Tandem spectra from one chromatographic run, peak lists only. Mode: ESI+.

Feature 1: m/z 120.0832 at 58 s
50.9970;409  51.9991;80  53.0101;22  60.9561;29  65.0095;97  67.0006;66
77.0083;1000  78.0128;112  79.0223;26  85.9073;35  91.0218;144  102.0128;66
104.0151;46  118.0301;55

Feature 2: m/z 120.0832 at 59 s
49.9884;67  50.9971;755  51.9988;114  52.0061;101  56.9141;21  60.9587;59
65.0108;391  66.0198;88  67.0003;42  77.0098;1000  78.0124;75  91.0244;186
92.0266;49  93.0247;23  94.0054;29  102.0142;94  103.0204;54

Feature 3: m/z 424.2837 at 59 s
67.0251;591  69.0410;635  71.0192;852  84.0508;976  105.0396;797  109.0663;723
110.0664;719  131.0530;667  133.0677;774  142.0866;713  143.0524;887  147.0812;670
155.0514;551  157.0655;979  159.0818;869  162.0906;655  187.1140;809  199.1094;660
213.1286;706  283.1678;1000  300.1978;745  318.2097;795

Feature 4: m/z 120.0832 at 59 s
50.9973;628  51.9972;86  53.0121;46  62.9942;25  65.0104;234  66.0051;31
66.0178;26  67.0023;73  74.8924;36  77.0103;1000  78.0148;39  78.9974;40
79.0165;57  91.0228;280  102.0138;68  106.0315;37

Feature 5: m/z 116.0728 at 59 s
50.9974;80  51.9942;42  55.9086;113  57.0313;77  58.0382;1000  59.0442;97
62.9944;104  65.0109;170  70.0366;259  71.0385;96  77.0104;82  88.8846;43
89.0081;202  90.0148;35  90.8757;32  91.0209;32

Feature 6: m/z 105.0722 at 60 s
50.0148;69  51.0224;1000  60.9863;72  63.0212;120  65.0376;39  77.0383;346
89.0414;44  91.0559;40  91.9246;34

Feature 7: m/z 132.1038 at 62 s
50.9836;81  51.9920;75  54.9046;46  54.9767;52  55.8930;275  56.0091;109
58.0238;1000  60.0380;122  63.9863;78  64.9953;109  71.8941;32  72.8928;88
76.9941;348  77.9979;80  79.0079;73  80.0140;73  88.9906;57  89.9995;37
91.0061;331  103.0097;36  115.0053;40  117.0144;40

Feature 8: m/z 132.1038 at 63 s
50.9848;108  54.8970;32  55.0139;65  55.8931;149  55.9065;32  56.0095;43
58.0236;1000  59.0293;74  59.9584;36  60.0245;28  61.9726;27  64.9955;126
68.0049;22  72.8916;52  76.9938;239  77.9994;100  81.0065;25  88.9905;42
91.0083;156  103.0090;22  115.0062;36

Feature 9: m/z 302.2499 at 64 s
55.0142;200  67.0112;303  70.0219;406  79.0085;189  81.0103;183  81.0240;1000
91.0091;354  93.0219;354  105.0201;701  107.0360;505  110.0443;176  117.0229;180
119.0365;299  125.0447;204  131.0340;281  143.0381;256  144.0404;175  146.0501;177
156.0405;182  157.0496;519  161.0820;197  169.0468;159

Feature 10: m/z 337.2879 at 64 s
69.9237;126  70.0209;274  72.0385;252  81.0239;250  84.0348;181  91.0067;124
93.0227;458  105.0196;256  107.0367;1000  108.0375;122  119.0327;131  121.0511;222
125.0446;170  131.0330;123  135.0645;218  142.0708;339  143.0312;205  145.0479;388
157.0471;255  159.0646;230  173.0779;134  211.0951;150

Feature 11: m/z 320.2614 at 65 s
55.0135;355  57.0305;140  69.0266;167  70.0191;152  72.0353;232  76.9925;271
81.0254;188  84.0341;194  91.0078;454  93.0236;1000  95.0405;245  105.0228;207
107.0377;766  109.0527;185  117.0190;353  131.0288;164  134.0523;144  135.0644;361
136.9950;134  142.0783;111  145.0488;199  159.0573;149

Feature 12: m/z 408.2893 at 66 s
58.0244;427  69.0269;490  70.0217;915  84.0333;540  86.0151;352  93.0224;406
105.0198;342  109.0516;526  119.0333;414  133.0506;523  143.0327;354  157.0522;397
159.0614;849  171.0624;534  177.0732;362  187.0936;427  197.0763;577  199.0905;1000
211.0918;601  213.1102;517  231.1137;345  267.1556;578

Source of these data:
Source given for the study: Marine sponges, algae and tunicates
Study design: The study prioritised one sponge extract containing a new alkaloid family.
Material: marine sponge n-BuOH extract
Extract: n-BuOH partition of EtOH extract
Method: UPLC-QTOF MS/MS, Agilent 6545
Dataset: Marine Specimens Lab
MassIVE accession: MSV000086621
